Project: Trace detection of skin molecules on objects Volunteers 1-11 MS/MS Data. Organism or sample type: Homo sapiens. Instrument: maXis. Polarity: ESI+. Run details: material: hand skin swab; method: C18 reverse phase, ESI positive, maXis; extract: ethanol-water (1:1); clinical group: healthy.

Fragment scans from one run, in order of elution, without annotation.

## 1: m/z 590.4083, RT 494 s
- MAJOR (over 15%): 133.103, 158.968, 195.126, 230.926, 235.128, 250.860, 310.331, 418.994, 424.307, 584.816, 586.717, 587.412, 587.845, 588.417

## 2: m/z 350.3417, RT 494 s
- MINOR (up to 15%): 321.302
- MAJOR (over 15%): 149.137, 156.991, 171.165, 219.069, 274.960, 290.244, 323.308, 350.338

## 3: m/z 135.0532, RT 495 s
- MAJOR (over 15%): 99.013, 115.955, 135.053

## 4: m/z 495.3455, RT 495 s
- MINOR (up to 15%): 117.091, 167.068, 227.965, 244.843, 376.320, 381.283, 471.355
- MAJOR (over 15%): 90.978, 158.962, 362.929, 402.250, 465.321, 493.357, 495.340

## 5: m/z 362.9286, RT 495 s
- MAJOR (over 15%): 90.976, 158.966, 211.063, 226.952, 287.281, 317.212, 342.301, 361.226

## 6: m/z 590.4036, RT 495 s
- MAJOR (over 15%): 99.114, 226.946, 257.044, 339.166, 567.374, 568.369, 573.616, 580.416, 587.409, 587.452, 587.711, 588.309, 588.427, 590.397

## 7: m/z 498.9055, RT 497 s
- MAJOR (over 15%): 90.976, 142.091, 158.963, 226.952, 320.867, 327.208, 362.922, 408.420, 431.264, 433.402, 435.329, 495.849, 496.349, 496.820

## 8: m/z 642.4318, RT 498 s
- MINOR (up to 15%): 133.090, 144.080, 210.125, 221.131, 243.162, 358.268, 434.321, 435.341, 569.322, 596.013, 612.909, 633.310, 639.938
- MAJOR (over 15%): 642.425

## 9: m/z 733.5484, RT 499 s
- MINOR (up to 15%): 158.963, 350.366, 360.323, 489.309, 596.315, 664.938, 699.486, 723.491, 731.060, 731.527
- MAJOR (over 15%): 405.712, 406.332, 730.981, 733.542

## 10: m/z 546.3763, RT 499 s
- MINOR (up to 15%): 90.976, 240.903, 265.168, 266.901, 334.217, 360.314, 536.381
- MAJOR (over 15%): 433.294, 489.300, 535.902, 543.387, 544.386, 544.428, 546.374

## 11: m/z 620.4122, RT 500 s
- MAJOR (over 15%): 237.176, 371.225, 391.237, 406.335, 407.335, 415.290, 473.828, 490.299, 525.639, 554.363, 617.950, 618.390, 618.627, 620.409

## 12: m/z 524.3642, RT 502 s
- MINOR (up to 15%): 218.105, 223.162, 239.092, 251.169, 254.141, 456.837, 456.886, 480.053, 502.864, 521.320, 522.315, 522.581, 522.683
- MAJOR (over 15%): 524.363

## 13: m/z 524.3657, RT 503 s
- MINOR (up to 15%): 156.006, 157.096, 166.090, 184.890, 185.136, 185.892, 301.213, 307.315, 320.878, 394.415, 403.276, 488.341, 517.893
- MAJOR (over 15%): 524.360

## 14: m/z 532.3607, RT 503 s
- MINOR (up to 15%): 143.103, 188.109, 210.114, 247.955, 250.181, 252.884, 329.255, 368.135, 381.301, 448.870, 466.360, 508.656, 530.385
- MAJOR (over 15%): 532.356

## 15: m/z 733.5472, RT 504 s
- MINOR (up to 15%): 226.947, 687.680
- MAJOR (over 15%): 115.072, 192.181, 323.084, 330.241, 387.286, 436.812, 562.066, 591.845, 730.510, 731.156, 731.530, 733.546

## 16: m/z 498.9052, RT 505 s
- MAJOR (over 15%): 90.977, 158.967, 226.951, 237.112, 289.155, 297.119, 355.241, 434.330, 440.336, 459.334, 468.372, 492.923, 495.839, 496.360

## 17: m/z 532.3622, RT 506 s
- MAJOR (over 15%): 106.954, 195.098, 202.988, 215.942, 226.947, 247.201, 263.125, 413.270, 420.254, 464.146, 521.842, 529.368, 529.901, 532.358

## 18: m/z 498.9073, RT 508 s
- MAJOR (over 15%): 80.911, 90.977, 102.128, 158.961, 226.952, 285.275, 298.172, 342.253, 362.921, 363.748, 364.932, 422.327, 466.316, 497.372

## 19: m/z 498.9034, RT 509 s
- MAJOR (over 15%): 166.098, 222.138, 226.951, 298.915, 362.918, 387.853, 388.371, 413.266, 466.317, 467.352, 480.257, 496.318, 497.312, 497.382

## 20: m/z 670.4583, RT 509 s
- MAJOR (over 15%): 226.948, 360.040, 367.257, 395.311, 511.800, 601.468, 616.902, 634.412, 635.430, 636.122, 659.447, 660.980, 661.015, 670.455

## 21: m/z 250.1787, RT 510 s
- MAJOR (over 15%): 125.036, 136.052, 147.850, 161.127, 219.166

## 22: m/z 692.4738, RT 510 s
- MAJOR (over 15%): 158.970, 203.912, 360.323, 377.261, 414.775, 420.881, 445.273, 612.901, 685.042, 688.910, 689.520, 690.508, 690.559, 692.469

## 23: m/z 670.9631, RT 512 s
- MAJOR (over 15%): 158.968, 189.984, 216.948, 241.171, 243.121, 279.097, 337.100, 537.283, 606.433, 634.943, 655.081, 667.435, 668.846, 670.955

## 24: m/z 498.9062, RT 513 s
- MINOR (up to 15%): 92.110, 161.202, 202.928, 430.760, 497.373
- MAJOR (over 15%): 90.977, 158.965, 226.950, 230.929, 252.874, 263.119, 456.299, 466.823, 479.289

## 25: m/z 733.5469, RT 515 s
- MINOR (up to 15%): 90.976, 117.093, 188.133, 215.157, 226.961, 541.380, 592.987, 593.398, 633.881, 729.805, 730.512, 731.438, 731.505
- MAJOR (over 15%): 733.542

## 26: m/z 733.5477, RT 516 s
- MINOR (up to 15%): 158.963, 177.170, 362.941, 393.299, 414.273, 437.232, 482.378, 657.365, 708.452, 715.430, 718.706, 731.505
- MAJOR (over 15%): 226.953, 733.541

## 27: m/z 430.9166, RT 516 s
- MAJOR (over 15%): 117.091, 133.087, 158.963, 226.952, 227.821, 227.953, 318.208, 356.321, 362.926, 364.891, 388.355, 429.238, 429.327, 429.383

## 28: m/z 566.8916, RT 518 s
- MAJOR (over 15%): 133.090, 158.964, 226.950, 227.102, 292.955, 362.957, 363.934, 384.197, 406.334, 411.397, 416.264, 429.511, 430.911, 565.372

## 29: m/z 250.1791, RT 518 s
- MINOR (up to 15%): 250.209
- MAJOR (over 15%): 249.109, 249.144, 249.175, 250.181

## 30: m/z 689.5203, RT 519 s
- MINOR (up to 15%): 200.967, 297.243, 305.863, 350.327, 353.265, 437.877, 553.457, 654.854, 669.743, 686.055, 686.640, 686.680
- MAJOR (over 15%): 226.954, 689.518

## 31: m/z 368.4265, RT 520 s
- MINOR (up to 15%): 93.075, 99.053, 126.978, 182.166, 184.888, 211.060, 243.944, 252.874, 297.288, 316.815, 322.937, 366.136
- MAJOR (over 15%): 368.425

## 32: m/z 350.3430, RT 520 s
- MINOR (up to 15%): 169.074, 219.844, 226.215, 303.038, 304.040, 343.236
- MAJOR (over 15%): 90.972, 111.115, 123.144, 213.007, 234.032, 242.905, 331.061, 350.340

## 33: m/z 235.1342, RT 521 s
- MINOR (up to 15%): 94.085, 199.254
- MAJOR (over 15%): 151.865, 159.963, 177.107, 212.896

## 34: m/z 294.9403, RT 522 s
- MINOR (up to 15%): 95.052, 159.970, 250.027
- MAJOR (over 15%): 90.978, 91.904, 176.969, 226.950, 227.242, 249.178, 277.138, 293.163

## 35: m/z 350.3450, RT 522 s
- MINOR (up to 15%): 188.988
- MAJOR (over 15%): 97.103, 135.114, 149.130, 231.211, 281.012, 303.295, 321.302, 334.319, 334.774

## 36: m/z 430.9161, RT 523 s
- MAJOR (over 15%): 90.977, 151.143, 158.965, 160.968, 193.042, 203.907, 207.020, 218.916, 226.951, 311.300, 338.347, 361.329, 362.930, 429.366

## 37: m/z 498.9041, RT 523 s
- MAJOR (over 15%): 90.980, 118.092, 158.965, 159.059, 226.955, 294.933, 323.180, 362.931, 389.344, 430.930, 496.303, 496.812, 497.233, 497.377

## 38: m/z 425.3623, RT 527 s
- MINOR (up to 15%): 161.984, 171.118, 179.135, 184.887, 218.914, 223.163, 258.891, 265.833, 343.218, 358.812, 394.340, 423.305, 423.346
- MAJOR (over 15%): 425.360

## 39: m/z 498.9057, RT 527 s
- MAJOR (over 15%): 90.976, 158.965, 226.952, 227.957, 294.940, 320.896, 336.936, 362.931, 430.914, 435.235, 466.313, 496.307, 497.358, 497.402

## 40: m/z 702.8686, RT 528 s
- MAJOR (over 15%): 226.950, 249.153, 324.261, 350.337, 362.930, 367.285, 430.096, 430.911, 456.912, 670.459, 670.959, 677.067, 698.346, 700.834

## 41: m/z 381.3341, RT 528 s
- MAJOR (over 15%): 90.976, 107.962, 124.124, 163.148, 226.964, 243.935, 265.250, 321.312, 333.306, 338.341, 338.386, 363.301, 379.333, 381.330

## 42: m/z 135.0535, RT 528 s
- MAJOR (over 15%): 107.075, 115.965, 116.947, 117.958, 119.056, 135.054

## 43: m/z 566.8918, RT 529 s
- MAJOR (over 15%): 81.035, 158.962, 173.156, 214.151, 226.951, 243.175, 294.938, 362.930, 378.337, 430.906, 502.236, 543.031, 553.303, 563.445

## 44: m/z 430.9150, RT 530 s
- MINOR (up to 15%): 226.829, 228.958, 309.093, 429.280, 429.354
- MAJOR (over 15%): 90.976, 158.964, 198.172, 226.952, 227.957, 294.943, 362.926, 428.316, 429.391

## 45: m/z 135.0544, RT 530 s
- MAJOR (over 15%): 132.274, 135.054

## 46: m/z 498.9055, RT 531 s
- MAJOR (over 15%): 90.976, 158.962, 202.906, 226.951, 227.956, 235.128, 292.944, 294.942, 301.168, 352.304, 362.923, 379.362, 497.282, 497.377

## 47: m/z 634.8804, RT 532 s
- MINOR (up to 15%): 331.901
- MAJOR (over 15%): 90.982, 123.104, 158.963, 226.950, 250.159, 280.159, 362.924, 406.334, 430.904, 430.938, 498.893, 564.346, 632.380

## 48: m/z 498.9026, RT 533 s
- MAJOR (over 15%): 90.975, 116.081, 158.962, 226.952, 294.943, 301.085, 349.179, 362.922, 383.292, 389.174, 430.912, 434.429, 461.809, 477.980

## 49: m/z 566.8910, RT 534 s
- MINOR (up to 15%): 430.298, 469.806
- MAJOR (over 15%): 101.096, 158.966, 226.951, 227.958, 228.954, 250.181, 362.924, 411.324, 430.914, 500.356, 564.349, 564.855

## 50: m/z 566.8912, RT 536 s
- MAJOR (over 15%): 117.091, 158.963, 177.112, 226.953, 232.162, 294.934, 312.307, 362.925, 430.913, 458.175, 503.158, 509.342, 565.121, 565.352

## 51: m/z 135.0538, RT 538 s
- MAJOR (over 15%): 84.025, 110.573, 135.052

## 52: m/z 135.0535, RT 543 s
- MAJOR (over 15%): 115.962, 135.051

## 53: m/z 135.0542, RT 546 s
- MAJOR (over 15%): 116.143, 129.867, 132.073, 135.052

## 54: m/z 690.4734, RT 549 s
- MAJOR (over 15%): 147.159, 226.955, 235.158, 420.878, 430.909, 612.418, 653.951, 665.850, 676.852, 680.053, 680.697, 680.837, 688.114, 690.468

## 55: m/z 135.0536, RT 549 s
- MINOR (up to 15%): 113.124, 115.961, 121.089
- MAJOR (over 15%): 135.052

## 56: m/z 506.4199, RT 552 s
- MAJOR (over 15%): 170.071, 200.097, 226.958, 277.180, 330.906, 401.178, 411.280, 426.873, 435.301, 437.357, 457.273, 503.288, 504.332, 506.419

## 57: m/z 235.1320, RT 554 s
- MAJOR (over 15%): 109.062, 177.128, 187.888, 193.115, 195.121, 235.133

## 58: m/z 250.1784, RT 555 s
- MAJOR (over 15%): 180.132, 250.180

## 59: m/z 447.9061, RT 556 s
- MAJOR (over 15%): 90.978, 106.948, 107.966, 157.001, 178.993, 210.195, 226.953, 260.028, 358.315, 363.282, 378.302, 389.215, 445.233, 446.259

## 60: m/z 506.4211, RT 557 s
- MINOR (up to 15%): 184.884, 221.099, 264.892, 304.969, 369.899, 411.282, 435.328, 436.346, 437.863, 489.316, 504.290
- MAJOR (over 15%): 177.162, 442.152, 506.414

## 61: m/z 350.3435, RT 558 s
- MINOR (up to 15%): 210.185
- MAJOR (over 15%): 147.118, 151.111, 184.166, 215.063, 235.131, 239.223, 241.239, 303.311, 321.312, 350.341

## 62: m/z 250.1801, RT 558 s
- MINOR (up to 15%): 122.093
- MAJOR (over 15%): 94.096, 250.180

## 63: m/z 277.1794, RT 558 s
- MAJOR (over 15%): 200.111, 230.159, 235.134, 238.044, 249.190, 254.068

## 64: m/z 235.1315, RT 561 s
- MAJOR (over 15%): 138.096, 194.121, 222.892, 235.131

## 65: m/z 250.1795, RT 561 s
- MAJOR (over 15%): 163.112, 202.031, 229.044, 250.179

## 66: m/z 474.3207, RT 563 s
- MAJOR (over 15%): 159.006, 200.959, 202.838, 226.215, 226.963, 226.984, 250.174, 270.987, 360.368, 403.959, 406.319, 426.260, 453.970, 472.508

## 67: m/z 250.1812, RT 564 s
- MINOR (up to 15%): 189.885, 226.757
- MAJOR (over 15%): 115.083, 192.774, 229.041

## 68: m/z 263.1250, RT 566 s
- MINOR (up to 15%): 149.140, 239.849
- MAJOR (over 15%): 168.065, 180.987, 184.825, 211.838, 224.141, 263.127

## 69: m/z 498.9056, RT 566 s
- MINOR (up to 15%): 133.087, 133.108, 294.946, 347.798, 405.259, 429.320, 430.893, 496.816
- MAJOR (over 15%): 90.976, 91.004, 158.962, 210.186, 226.953, 362.934

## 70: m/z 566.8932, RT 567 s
- MAJOR (over 15%): 158.963, 182.093, 226.951, 252.868, 294.991, 320.864, 362.928, 369.039, 430.911, 431.925, 498.899, 564.459, 564.936, 565.272

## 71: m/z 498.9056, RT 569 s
- MINOR (up to 15%): 90.976, 187.218, 226.838, 241.221, 294.936, 320.868, 388.869, 429.268, 429.301, 430.911, 496.822
- MAJOR (over 15%): 158.964, 226.952, 362.927

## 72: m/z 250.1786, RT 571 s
- MAJOR (over 15%): 206.157, 211.205, 250.178

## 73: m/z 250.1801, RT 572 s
- MAJOR (over 15%): 153.054, 250.177

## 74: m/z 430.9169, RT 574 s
- MINOR (up to 15%): 90.980, 331.004
- MAJOR (over 15%): 126.987, 158.966, 187.913, 226.954, 227.959, 240.234, 294.946, 295.939, 362.926, 428.729, 429.219, 429.314

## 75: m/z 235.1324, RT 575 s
- MINOR (up to 15%): 205.951
- MAJOR (over 15%): 176.078, 183.098, 235.131

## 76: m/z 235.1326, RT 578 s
- MINOR (up to 15%): 195.885, 221.874
- MAJOR (over 15%): 235.131

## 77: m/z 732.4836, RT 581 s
- MAJOR (over 15%): 111.115, 226.948, 362.928, 373.001, 430.913, 455.289, 498.899, 698.483, 698.987, 699.509, 715.095, 717.874, 729.004, 729.736

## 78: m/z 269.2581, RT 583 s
- MAJOR (over 15%): 98.105, 158.962, 223.861, 241.852

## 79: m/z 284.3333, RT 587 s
- MAJOR (over 15%): 149.064, 216.916, 244.015, 284.335

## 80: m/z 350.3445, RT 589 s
- MINOR (up to 15%): 119.086, 142.937, 158.961, 258.181, 321.325
- MAJOR (over 15%): 135.119, 144.925, 151.106, 159.164, 178.168, 221.186, 322.317, 348.263, 350.345

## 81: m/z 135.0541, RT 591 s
- MAJOR (over 15%): 121.089, 133.081, 135.054

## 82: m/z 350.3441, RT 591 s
- MINOR (up to 15%): 147.124, 167.141, 267.917, 303.345, 321.314, 330.394, 348.193
- MAJOR (over 15%): 93.090, 97.068, 113.097, 151.883, 158.959, 348.234, 350.347

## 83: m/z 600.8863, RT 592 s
- MAJOR (over 15%): 151.021, 158.964, 162.953, 210.997, 226.951, 236.167, 294.862, 310.805, 362.934, 362.972, 430.913, 582.036, 597.575, 598.898

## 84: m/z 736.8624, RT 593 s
- MAJOR (over 15%): 158.963, 226.951, 230.945, 294.935, 351.723, 362.929, 430.918, 432.910, 515.908, 566.902, 666.787, 680.455, 720.344, 732.458

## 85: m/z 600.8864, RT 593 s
- MAJOR (over 15%): 90.973, 109.099, 158.965, 159.975, 226.953, 230.921, 263.123, 299.917, 324.168, 362.926, 387.228, 406.903, 533.359, 598.897

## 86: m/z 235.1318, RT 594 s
- MINOR (up to 15%): 79.996
- MAJOR (over 15%): 189.889, 199.872, 220.916, 235.129

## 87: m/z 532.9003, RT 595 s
- MAJOR (over 15%): 158.965, 162.945, 226.947, 252.916, 263.125, 265.094, 296.869, 397.161, 400.947, 420.927, 438.285, 530.364, 531.317, 531.391

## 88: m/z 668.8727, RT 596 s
- MAJOR (over 15%): 90.977, 226.951, 252.905, 283.267, 311.297, 312.295, 366.905, 406.338, 430.910, 651.461, 665.462, 665.963, 666.787, 667.118

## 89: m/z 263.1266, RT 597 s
- MAJOR (over 15%): 190.983, 222.034, 261.157, 263.124

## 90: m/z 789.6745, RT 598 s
- MINOR (up to 15%): 227.011, 254.178, 361.331, 381.918, 409.219, 540.879, 605.771, 786.712
- MAJOR (over 15%): 226.954, 360.324, 406.327, 407.327, 752.621, 786.563

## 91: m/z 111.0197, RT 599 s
- MAJOR (over 15%): 79.016, 88.006, 88.022, 91.025, 97.010, 97.024, 98.006, 98.959, 100.011, 101.012, 104.951, 106.011, 109.020, 111.019

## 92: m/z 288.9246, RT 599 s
- MAJOR (over 15%): 90.975, 135.825, 194.923, 210.863, 220.932, 220.969, 222.936, 224.915, 232.934, 250.938, 253.095, 263.987, 276.902, 285.934

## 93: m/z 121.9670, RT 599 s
- MINOR (up to 15%): 83.915, 119.859
- MAJOR (over 15%): 79.019, 88.022, 91.029, 102.036, 102.968, 103.952, 107.069, 121.965
